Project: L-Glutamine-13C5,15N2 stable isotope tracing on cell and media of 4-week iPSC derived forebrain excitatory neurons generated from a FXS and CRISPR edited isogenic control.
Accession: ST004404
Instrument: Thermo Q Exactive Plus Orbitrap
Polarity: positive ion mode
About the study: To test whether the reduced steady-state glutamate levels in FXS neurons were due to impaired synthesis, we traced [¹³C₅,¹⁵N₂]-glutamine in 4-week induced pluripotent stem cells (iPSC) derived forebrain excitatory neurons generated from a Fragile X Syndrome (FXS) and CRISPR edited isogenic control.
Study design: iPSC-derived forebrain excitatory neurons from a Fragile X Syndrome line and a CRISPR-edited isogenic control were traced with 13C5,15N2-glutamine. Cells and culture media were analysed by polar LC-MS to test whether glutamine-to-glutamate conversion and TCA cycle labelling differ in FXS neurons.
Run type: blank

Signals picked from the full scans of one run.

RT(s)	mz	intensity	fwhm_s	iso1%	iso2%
468	279.122	3.9e5	18	-	-
468	199.056	3.8e5	11	-	-
468	143.154	2.1e5	69	-	-
468	130.050	1.7e5	20	-	-
468	195.113	1.3e5	7	-	-
468	97.041	1.3e5	18	-	-
469	97.029	7.9e5	11	-	-
469	259.140	6.8e5	14	-	-
469	220.557	5.3e5	10	-	-
469	232.085	4.8e5	23	-	-
469	306.062	2.6e5	10	-	-
469	195.123	2.5e5	34	-	-
469	246.058	1.9e5	21	-	-
469	85.077	1.7e5	13	-	-
469	101.071	1.4e5	11	-	-
470	165.051	8.8e5	32	-	-
470	297.057	8.2e5	8	-	-
470	119.066	1.7e5	6	-	-
472	316.104	9.0e5	18	-	-
472	156.069	8.1e5	16	-	-
472	85.029	7.8e5	10	-	-
472	316.202	4.2e5	11	-	-
472	312.126	4.0e5	14	-	-
472	88.113	3.0e5	71	-	-
472	290.075	3.0e5	17	-	-
472	316.186	2.9e5	17	-	-
472	156.065	2.2e5	11	-	-
473	316.181	9.1e5	17	-	-
473	258.110	7.0e5	11	-	-
473	316.087	5.9e5	21	-	-
473	549.210	3.6e5	27	-	-
473	156.089	3.2e5	10	-	-
473	212.090	2.4e5	14	-	-
475	244.085	8.9e5	25	-	-
475	316.082	8.5e5	11	-	-
475	251.121	3.4e5	20	-	-
475	525.175	3.4e5	11	-	-
476	300.134	8.6e5	18	-	-
476	112.087	6.6e5	21	-	-
476	127.039	5.2e5	28	-	-
476	503.192	3.8e5	27	-	-
476	313.130	3.5e5	17	-	-
476	138.103	3.1e5	28	-	-
476	259.093	2.7e5	17	-	-
476	377.185	2.6e5	13	-	-
476	559.230	2.5e5	10	-	-
476	184.046	2.3e5	17	-	-
478	262.108	6.9e5	18	-	-
478	283.042	6.0e5	11	-	-
478	218.080	5.8e5	16	-	-
478	135.080	3.1e5	11	-	-
478	274.139	3.0e5	16	-	-
478	73.027	2.8e5	8	-	-
478	275.118	2.3e5	11	-	-
478	282.110	2.2e5	16	-	-
479	85.029	8.2e5	7	-	-
479	411.197	8.1e5	11	-	-
479	198.097	7.6e5	16	-	-
479	311.123	6.0e5	17	-	-
479	89.068	5.9e5	14	-	-
479	103.071	5.9e5	10	-	-
479	111.069	5.0e5	14	-	-
479	81.045	4.7e5	28	-	-
479	156.062	3.4e5	17	-	-
479	156.066	2.5e5	7	-	-
480	148.043	7.9e5	11	-	-
480	337.126	4.3e5	14	-	-
480	73.028	4.0e5	10	-	-
480	135.073	2.4e5	13	-	-
482	138.068	6.7e5	6	-	-
482	238.119	5.2e5	20	-	-
482	315.955	4.7e5	24	-	-
482	293.129	4.0e5	24	-	-
482	81.034	3.3e5	28	-	-
482	178.087	3.0e5	23	-	-
483	154.073	6.2e5	10	-	-
483	136.051	5.4e5	17	-	-
483	661.240	5.3e5	16	-	-
483	355.099	4.5e5	23	-	-
483	395.202	4.5e5	13	-	-
485	136.056	8.8e5	10	-	-
485	653.255	8.0e5	14	-	-
485	639.260	2.4e5	10	-	-
486	375.195	8.9e5	13	-	-
486	178.094	8.8e5	14	-	-
486	154.100	7.5e5	18	-	-
486	111.044	5.4e5	27	-	-
486	217.115	4.3e5	23	-	-
486	293.171	4.0e5	16	-	-
486	100.030	2.8e5	11	-	-
487	154.148	7.2e5	14	-	-
487	160.077	7.0e5	23	-	-
487	110.060	4.4e5	31	-	-
487	421.196	4.0e5	13	-	-
487	491.189	3.5e5	8	-	-
487	234.134	3.4e5	8	-	-
487	112.071	3.4e5	13	-	-
487	150.074	2.9e5	13	-	-
487	169.097	2.4e5	104	-	-
489	233.149	8.3e5	10	-	-
489	134.057	8.3e5	14	-	-
489	82.052	6.8e5	14	-	-
489	152.087	3.9e5	13	-	-
489	83.050	3.7e5	24	-	-
489	91.060	3.5e5	18	-	-
489	109.094	3.5e5	17	-	-
489	151.078	2.1e5	13	-	-
490	111.057	6.6e5	28	-	-
490	162.079	4.6e5	14	-	-
490	217.083	3.9e5	16	-	-
490	132.050	2.5e5	7	-	-
490	212.090	2.5e5	10	-	-
492	329.136	6.7e5	13	-	-
492	137.070	6.3e5	13	-	-
492	118.053	5.4e5	17	-	-
492	179.095	4.5e5	13	-	-
492	148.060	4.1e5	14	-	-
492	90.063	3.7e5	6	-	-
492	360.104	2.6e5	13	-	-
492	152.071	2.2e5	110	-	-
493	91.071	9.0e5	24	-	-
493	75.058	5.1e5	11	-	-
493	435.195	3.0e5	10	-	-
493	130.050	2.4e5	16	-	-
494	392.186	3.6e5	13	-	-
494	120.081	3.4e5	101	-	-
494	443.152	3.2e5	6	-	-
494	232.081	3.1e5	14	-	-
494	345.114	3.1e5	11	-	-
494	202.071	2.7e5	23	-	-
494	182.081	1.9e5	26	-	-
496	306.058	8.4e5	11	17	-
496	175.066	3.0e5	11	-	-
496	209.095	1.4e5	11	-	-
497	192.043	7.4e5	18	-	-
497	158.046	7.0e5	23	-	-
497	295.114	3.6e5	13	-	-
497	162.113	1.9e5	65	-	-
497	232.065	1.8e5	7	-	-
497	91.030	1.5e5	100	-	-
497	131.128	1.2e5	6	-	-
499	312.066	5.6e5	16	-	-
499	317.096	4.9e5	10	-	-
499	239.096	2.6e5	17	-	-
499	118.050	2.2e5	26	-	-
499	133.061	2.2e5	10	-	-
499	214.025	1.8e5	9	-	-
500	351.118	1.8e5	11	-	-
500	373.113	1.4e5	7	-	-
500	127.052	1.4e5	6	-	-
500	328.040	8.5e4	7	-	-
502	198.051	8.3e5	17	-	-
502	340.111	8.2e5	32	17	-
502	277.151	8.1e5	14	-	-
502	276.048	3.7e5	24	-	-
502	156.070	2.6e5	17	-	-
502	139.050	1.2e5	94	-	-
503	366.109	4.9e5	40	-	-
503	576.193	3.9e5	38	28	-
503	165.051	1.3e5	12	-	-
503	170.097	9.9e4	7	-	-
503	97.029	9.3e4	29	-	-
503	264.108	9.0e4	10	-	-
503	253.023	8.6e4	20	-	-
503	127.039	7.5e4	10	-	-
503	133.080	7.1e4	14	-	-
503	167.093	7.1e4	22	-	-
504	282.056	2.6e5	19	-	-
504	289.079	1.8e5	12	-	-
504	282.064	6.0e4	7	-	-
504	708.511	5.6e4	9	-	-
506	194.033	1.4e5	30	-	-
506	182.093	1.1e5	84	-	-
506	95.086	6.8e4	6	-	-
507	200.041	1.6e5	48	-	-
507	105.063	9.8e4	45	-	-
507	87.045	6.5e4	12	-	-
507	129.074	5.8e4	7	-	-
509	303.081	7.2e4	12	-	-
510	203.114	8.6e5	12	8	-
510	277.062	3.2e5	20	-	-
510	158.084	9.2e4	16	-	-
510	140.071	8.9e4	126	-	-
512	244.098	7.7e5	51	-	-
512	156.070	5.0e5	7	-	-
512	213.123	2.8e5	16	-	-
512	367.164	1.6e5	29	-	-
512	269.022	1.5e5	12	-	-
512	110.068	1.3e5	10	-	-
512	445.165	1.3e5	25	-	-
512	275.160	1.1e5	68	-	-
512	117.066	9.4e4	85	-	-
512	167.118	8.5e4	85	-	-
512	227.114	8.1e4	13	-	-
512	184.097	6.8e4	17	-	-
512	404.062	5.0e4	7	-	-
513	76.040	5.0e5	13	-	-
513	88.040	4.3e5	14	-	-
513	180.062	1.8e5	19	-	-
513	156.085	1.3e5	22	-	-
